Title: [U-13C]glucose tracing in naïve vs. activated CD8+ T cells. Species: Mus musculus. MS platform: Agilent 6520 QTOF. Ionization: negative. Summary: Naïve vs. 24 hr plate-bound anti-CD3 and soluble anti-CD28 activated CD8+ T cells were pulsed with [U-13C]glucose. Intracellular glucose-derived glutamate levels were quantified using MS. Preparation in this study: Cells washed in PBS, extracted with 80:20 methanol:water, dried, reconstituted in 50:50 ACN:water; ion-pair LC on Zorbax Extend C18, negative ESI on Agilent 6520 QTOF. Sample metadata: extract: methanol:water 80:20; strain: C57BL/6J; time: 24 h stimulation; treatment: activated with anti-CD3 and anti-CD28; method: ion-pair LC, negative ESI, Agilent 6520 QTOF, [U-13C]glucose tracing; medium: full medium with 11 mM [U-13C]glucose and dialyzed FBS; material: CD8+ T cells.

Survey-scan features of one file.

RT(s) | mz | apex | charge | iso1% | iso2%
201 | 421.016 | 1.4e3 | - | - | -
201 | 407.012 | 1.3e3 | - | - | -
202 | 411.014 | 1.3e3 | - | - | -
202 | 355.013 | 2.4e3 | - | - | -
202 | 331.002 | 1.4e3 | - | - | -
202 | 475.015 | 1.4e3 | - | - | -
202 | 397.014 | 1.3e3 | - | - | -
203 | 427.018 | 1.3e3 | - | - | -
203 | 381.009 | 1.4e3 | - | - | -
203 | 463.018 | 1.2e3 | - | - | -
203 | 251.004 | 1.4e3 | - | - | -
203 | 367.012 | 1.4e3 | - | - | -
203 | 159.010 | 1.2e3 | - | - | -
204 | 278.992 | 1.4e3 | - | - | -
204 | 357.006 | 2.2e3 | - | - | -
204 | 411.009 | 1.5e3 | - | - | -
204 | 285.003 | 1.3e3 | - | - | -
204 | 467.014 | 1.3e3 | - | - | -
204 | 281.003 | 1.5e3 | - | - | -
204 | 313.009 | 1.4e3 | - | - | -
204 | 223.014 | 1.4e3 | - | - | -
204 | 311.006 | 1.4e3 | - | - | -
204 | 429.010 | 1.3e3 | - | - | -
204 | 229.003 | 1.2e3 | - | - | -
204 | 103.028 | 1.7e3 | - | - | -
204 | 379.008 | 1.6e3 | - | - | -
204 | 495.026 | 1.3e3 | - | - | -
205 | 387.018 | 1.7e3 | - | - | -
205 | 349.010 | 1.7e3 | - | - | -
205 | 509.021 | 1.4e3 | - | - | -
205 | 307.005 | 2.6e3 | - | - | -
205 | 383.014 | 1.9e3 | 1 | 21 | -
205 | 317.010 | 1.7e3 | - | - | -
205 | 230.997 | 1.7e3 | - | - | -
205 | 445.015 | 1.6e3 | - | - | -
205 | 447.017 | 1.5e3 | - | - | -
205 | 347.012 | 1.3e3 | - | - | -
205 | 493.019 | 1.2e3 | - | - | -
205 | 103.031 | 2.1e3 | - | - | -
205 | 295.009 | 1.9e3 | - | - | -
